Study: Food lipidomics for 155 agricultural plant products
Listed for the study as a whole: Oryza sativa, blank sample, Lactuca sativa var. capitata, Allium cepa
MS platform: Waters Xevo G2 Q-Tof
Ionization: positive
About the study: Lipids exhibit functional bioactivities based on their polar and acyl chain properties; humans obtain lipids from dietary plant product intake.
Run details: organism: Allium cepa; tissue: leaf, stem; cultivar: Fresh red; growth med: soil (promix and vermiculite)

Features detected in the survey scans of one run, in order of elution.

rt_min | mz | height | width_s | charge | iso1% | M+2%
2.05 | 755.479 | 1.2e3 | 5 | - | - | -
2.05 | 703.408 | 4.0e2 | 3 | - | - | -
2.05 | 318.306 | 2.8e2 | 2 | - | - | -
2.05 | 1013.314 | 6.3e2 | 2 | - | - | -
2.05 | 611.222 | 4.8e2 | 3 | - | - | -
2.05 | 633.408 | 3.8e2 | 4 | - | - | -
2.05 | 889.531 | 3.2e2 | 3 | - | - | -
2.05 | 639.409 | 3.2e2 | 3 | - | - | -
2.05 | 1162.290 | 2.7e2 | 2 | - | - | -
2.06 | 170.130 | 4.8e2 | 2 | - | - | -
2.06 | 655.419 | 3.7e2 | 9 | - | - | -
2.06 | 692.409 | 3.5e2 | 3 | - | - | -
2.06 | 557.385 | 3.0e2 | 2 | - | - | -
2.06 | 565.396 | 2.5e2 | 3 | - | - | -
2.06 | 457.069 | 2.5e2 | 3 | - | - | -
2.07 | 838.536 | 3.5e2 | 2 | - | - | -
2.07 | 840.552 | 5.2e2 | 1 | - | - | -
2.07 | 175.151 | 4.8e2 | 2 | - | - | -
2.07 | 813.521 | 4.6e2 | 2 | - | - | -
2.07 | 741.308 | 4.5e2 | 2 | - | - | -
2.07 | 698.436 | 4.1e2 | 2 | - | - | -
2.07 | 403.292 | 3.6e2 | 2 | - | - | -
2.07 | 701.435 | 3.5e2 | 3 | - | - | -
2.08 | 691.395 | 9.1e2 | 2 | - | - | -
2.08 | 585.409 | 7.3e2 | 2 | - | - | -
2.08 | 798.489 | 6.9e2 | 6 | - | - | -
2.08 | 118.085 | 5.6e2 | 2 | - | - | -
2.08 | 673.431 | 5.2e2 | 1 | - | - | -
2.08 | 303.235 | 4.9e2 | 1 | - | - | -
2.08 | 759.442 | 4.0e2 | 2 | - | - | -
2.08 | 799.503 | 3.4e2 | 2 | - | - | -
2.08 | 276.236 | 2.8e2 | 3 | - | - | -
2.08 | 740.309 | 2.5e2 | 4 | - | - | -
2.08 | 700.465 | 5.9e2 | 3 | - | - | -
2.08 | 756.493 | 4.7e2 | 2 | - | - | -
2.08 | 840.516 | 3.7e2 | 2 | - | - | -
2.08 | 1012.820 | 3.3e2 | 2 | - | - | -
2.08 | 788.498 | 3.6e2 | 3 | - | - | -
2.09 | 675.440 | 7.8e2 | 4 | - | - | -
2.09 | 358.331 | 1.4e3 | 4 | - | - | -
